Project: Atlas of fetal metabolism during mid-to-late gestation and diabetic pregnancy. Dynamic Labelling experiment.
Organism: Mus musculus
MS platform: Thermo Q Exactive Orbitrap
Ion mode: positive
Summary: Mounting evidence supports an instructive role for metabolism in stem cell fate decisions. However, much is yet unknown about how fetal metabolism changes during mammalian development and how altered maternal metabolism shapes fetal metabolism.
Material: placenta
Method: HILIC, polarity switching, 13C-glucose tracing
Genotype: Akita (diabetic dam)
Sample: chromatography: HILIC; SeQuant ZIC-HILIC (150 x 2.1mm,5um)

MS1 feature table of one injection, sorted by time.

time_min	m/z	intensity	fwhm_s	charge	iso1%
13.87	266.896	5.1e3	104	-	-
13.87	445.118	4.9e3	773	-	-
13.87	314.178	4.4e3	70	-	-
13.87	78.013	4.4e3	37	-	-
13.87	426.839	3.9e3	37	-	-
13.87	96.064	3.3e3	23	-	-
13.93	104.119	1.8e4	20	-	-
13.93	151.625	8.3e3	27	-	-
13.93	344.891	6.4e3	195	-	-
13.93	404.857	6.1e3	179	-	-
13.93	300.927	5.2e3	47	-	-
13.93	344.226	3.4e3	389	-	-
13.93	124.937	3.2e3	40	-	-
13.98	193.158	3.4e3	92	-	-
13.98	215.015	2.6e3	34	-	-
14.04	112.108	7.7e3	75	-	-
14.04	112.108	7.6e3	44	-	-
14.04	575.263	6.4e3	20	-	-
14.04	246.921	3.6e3	82	-	-
14.04	432.278	2.3e3	13	-	-
14.10	280.262	2.0e4	20	-	-
14.10	396.914	7.2e3	357	-	-
14.10	399.142	3.3e3	51	-	-
14.10	103.087	3.0e3	31	-	-
14.10	126.066	3.0e3	61	-	-
14.15	413.211	4.4e3	24	-	-
14.15	148.116	3.6e3	17	-	-
14.15	445.162	3.6e3	47	-	-
14.15	212.114	3.0e3	20	-	-
14.21	126.054	3.2e3	92	-	-
14.26	159.076	3.5e3	235	-	-
14.26	105.070	3.1e3	68	-	-
14.26	81.045	2.2e3	27	-	-
14.32	238.179	4.3e3	389	-	-
14.38	123.594	7.6e3	20	-	-
14.38	247.177	5.1e3	20	-	-
14.38	227.200	3.4e3	98	-	-
14.38	354.208	3.1e3	24	-	-
14.38	118.068	2.6e3	65	-	-
14.44	144.113	4.5e4	10	1	8
14.44	268.162	5.8e3	17	-	-
14.44	240.917	4.2e3	275	-	-
14.44	212.163	3.7e3	24	-	-
14.44	111.092	3.7e3	51	-	-
14.44	229.154	3.2e3	13	-	-
14.44	293.097	2.7e3	27	-	-
14.44	199.096	2.7e3	75	-	-
14.44	200.128	2.4e3	24	-	-
14.49	122.071	6.7e3	44	-	-
14.49	131.118	6.3e3	31	-	-
14.49	404.173	5.4e3	34	-	-
14.49	218.936	5.4e3	215	-	-
14.49	357.988	3.6e3	24	-	-
14.49	131.081	3.4e3	165	-	-
14.49	292.875	3.1e3	20	-	-
14.49	172.169	3.1e3	172	-	-
14.49	113.096	2.9e3	72	-	-
14.49	227.126	2.6e3	17	-	-
14.49	140.081	2.3e3	34	-	-
14.55	144.113	6.0e4	17	1	6
14.55	233.149	3.9e4	24	-	-
14.55	190.131	3.7e4	24	-	-
14.55	172.107	1.7e4	20	-	-
14.55	211.116	1.7e4	20	-	-
14.55	234.133	1.6e4	31	-	-
14.55	215.138	1.2e4	24	-	-
14.55	400.221	1.2e4	24	-	-
14.55	198.112	9.8e3	31	-	-
14.55	265.110	9.1e3	41	-	-
14.55	112.116	6.7e3	75	-	-
14.55	300.884	5.7e3	152	-	-
14.55	202.933	5.6e3	208	-	-
14.55	233.097	5.6e3	17	-	-
14.55	126.102	5.4e3	34	-	-
14.55	273.141	5.4e3	20	-	-
14.55	243.935	3.9e3	135	-	-
14.55	185.117	3.6e3	92	-	-
14.55	110.105	3.2e3	72	-	-
14.55	180.101	3.2e3	61	-	-
14.55	209.059	3.1e3	54	-	-
14.55	139.123	3.0e3	165	-	-
14.55	183.138	3.0e3	58	-	-
14.55	214.179	2.7e3	31	-	-
14.55	224.127	2.6e3	44	-	-
14.60	354.034	3.3e3	75	-	-
14.60	165.090	3.1e3	65	-	-
14.60	216.122	3.0e3	20	-	-
14.60	199.143	2.8e3	41	-	-
14.66	153.065	2.7e3	41	-	-
14.66	234.966	2.4e3	27	-	-
14.83	282.278	8.3e4	21	1	17
14.83	280.262	1.2e4	24	-	-
14.83	284.293	4.4e3	24	-	-
14.83	142.005	2.1e3	17	-	-
14.89	316.187	5.2e3	310	-	-
14.89	232.040	3.0e3	45	-	-
14.89	240.170	3.0e3	85	-	-
14.89	332.184	2.7e3	24	-	-
14.94	314.178	3.7e3	151	-	-
14.94	145.097	2.9e3	92	-	-
